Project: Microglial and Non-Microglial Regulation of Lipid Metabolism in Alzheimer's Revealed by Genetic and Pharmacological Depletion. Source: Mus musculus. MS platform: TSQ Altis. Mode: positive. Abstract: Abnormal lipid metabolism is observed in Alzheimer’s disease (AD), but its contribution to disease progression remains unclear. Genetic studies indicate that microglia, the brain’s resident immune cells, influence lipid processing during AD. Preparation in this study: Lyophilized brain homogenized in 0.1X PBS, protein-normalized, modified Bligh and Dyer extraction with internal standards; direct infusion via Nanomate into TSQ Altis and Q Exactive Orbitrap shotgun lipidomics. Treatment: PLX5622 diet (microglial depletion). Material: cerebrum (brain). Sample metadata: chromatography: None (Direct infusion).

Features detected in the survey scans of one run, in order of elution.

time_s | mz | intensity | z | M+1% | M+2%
583 | 572.5 | 3.2e5 | - | - | -
584 | 750.0 | 3.8e5 | - | - | -
584 | 445.2 | 3.6e5 | - | - | -
584 | 906.5 | 3.2e5 | - | - | -
584 | 729.4 | 3.0e5 | - | - | -
584 | 603.1 | 3.0e5 | - | - | -
584 | 654.2 | 2.9e5 | - | - | -
586 | 369.2 | 6.5e5 | 1 | 29 | -
586 | 407.2 | 4.2e5 | - | - | -
586 | 719.6 | 3.6e5 | - | - | -
586 | 651.3 | 3.3e5 | - | - | -
586 | 587.4 | 2.8e5 | - | - | -
586 | 720.5 | 2.8e5 | - | - | -
587 | 351.1 | 1.6e6 | 1 | 16 | -
587 | 364.3 | 1.2e6 | - | - | -
587 | 884.6 | 4.1e5 | - | - | -
587 | 929.2 | 3.1e5 | - | - | -
587 | 545.2 | 3.0e5 | - | - | -
587 | 717.2 | 3.0e5 | - | - | -
587 | 381.1 | 2.8e5 | - | - | -
588 | 425.2 | 9.7e5 | - | - | -
588 | 750.4 | 9.0e5 | - | - | -
588 | 624.6 | 4.7e5 | - | - | -
588 | 355.2 | 4.6e5 | - | - | -
588 | 707.5 | 3.9e5 | - | - | -
588 | 391.2 | 3.8e5 | - | - | -
588 | 881.7 | 3.1e5 | - | - | -
590 | 579.3 | 5.0e5 | - | - | -
590 | 566.1 | 4.2e5 | - | - | -
590 | 429.2 | 4.1e5 | - | - | -
590 | 874.7 | 3.2e5 | - | - | -
590 | 921.5 | 2.8e5 | - | - | -
590 | 670.7 | 2.7e5 | - | - | -
591 | 363.3 | 3.8e6 | - | - | -
591 | 459.2 | 5.7e5 | - | - | -
591 | 750.8 | 5.5e5 | - | - | -
591 | 898.2 | 3.2e5 | - | - | -
591 | 846.2 | 3.1e5 | - | - | -
591 | 622.4 | 3.0e5 | - | - | -
592 | 409.2 | 5.6e5 | - | - | -
